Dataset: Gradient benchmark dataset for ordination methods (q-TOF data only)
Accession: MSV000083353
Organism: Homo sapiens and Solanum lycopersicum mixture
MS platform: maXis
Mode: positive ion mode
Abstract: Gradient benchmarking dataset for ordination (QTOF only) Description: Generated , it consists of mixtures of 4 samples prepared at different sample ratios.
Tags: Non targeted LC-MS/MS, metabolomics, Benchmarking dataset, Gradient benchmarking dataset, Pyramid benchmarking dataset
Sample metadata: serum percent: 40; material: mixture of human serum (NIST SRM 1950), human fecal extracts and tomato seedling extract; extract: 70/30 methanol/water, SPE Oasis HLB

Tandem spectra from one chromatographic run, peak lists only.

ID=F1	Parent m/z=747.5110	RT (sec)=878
          Peak m/z relative abundance
          161.1332                 78
          184.0745                224
          277.1830                121
          307.2249                 61
          308.2235                 47
          491.2579                331
          492.2682                 68
          497.3086                111
          589.4534                 78
          747.5008                999

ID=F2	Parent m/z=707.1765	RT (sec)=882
          Peak m/z relative abundance
          287.0027                 54
          299.0628                 54
          301.0555                 60
          355.0714                122
          356.0753                 71
          357.0705                 92
          360.0222                 49
          361.0278                 75
          495.2638                 49
          707.1710                999

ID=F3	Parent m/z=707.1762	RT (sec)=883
          Peak m/z relative abundance
          223.0628                 63
          299.0639                 68
          300.0614                 52
          301.0612                 46
          355.0678                 83
          356.0683                 89
          357.0677                127
          358.0692                 45
          361.0244                 59
          707.1691                999

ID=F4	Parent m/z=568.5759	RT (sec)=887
          Peak m/z relative abundance
          165.0925                 58
          282.2785                138
          283.2628                541
          284.2412                105
          284.2948                999
          285.2968                234
          310.3109                 69
          311.2926                710
          312.3253                559
          313.3297                149

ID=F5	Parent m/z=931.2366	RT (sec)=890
          Peak m/z relative abundance
          299.0750                144
          305.9807                149
          337.2772                388
          355.0724                250
          356.0731                164
          357.0717                274
          599.5028                526
          617.5245                157
          879.7396                175
          929.2331                999

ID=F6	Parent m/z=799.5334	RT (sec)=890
          Peak m/z relative abundance
           95.0865                 50
          184.0765                155
          305.9781                 63
          339.2883                 55
          364.3192                 41
          519.2897                198
          520.2975                 65
          521.3138                127
          522.3181                 67
          799.5316                999

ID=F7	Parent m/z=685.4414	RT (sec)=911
          Peak m/z relative abundance
          313.2768                  6
          317.2466                  8
          403.2862                 12
          573.4818                 15
          574.4739                  7
          665.4695                  5
          685.4338                999

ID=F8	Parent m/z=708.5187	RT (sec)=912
          Peak m/z relative abundance
          439.2042                212
          495.2654                999
          496.2668                278
          497.2733                102
          551.3270                871
          552.3308                329
          607.3899                687
          608.3903                267
          663.4506                443
          664.4581                221

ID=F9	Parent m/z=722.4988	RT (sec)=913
          Peak m/z relative abundance
          439.2027                 86
          495.2628                408
          496.2703                139
          551.3291                429
          552.3348                113
          595.4684                101
          607.3886                326
          608.3937                103
          663.4534                156
          685.4328                999

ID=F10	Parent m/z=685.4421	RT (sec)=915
          Peak m/z relative abundance
          573.4855                  6
          685.4350                999

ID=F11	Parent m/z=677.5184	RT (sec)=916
          Peak m/z relative abundance
          439.2063                228
          495.2658                999
          496.2760                121
          551.3282                845
          552.3362                215
          607.3898                694
          608.4027                123
          663.4504                343
          675.5145                129
          677.5097                408

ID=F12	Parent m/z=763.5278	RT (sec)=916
          Peak m/z relative abundance
          101.0698                221
          102.1247                 43
          124.9983                 43
          184.0728                999
          185.0769                250
          186.0788                 76
          649.4457                 46
          653.4578                 48
          664.3077                 44
          760.5664                 50
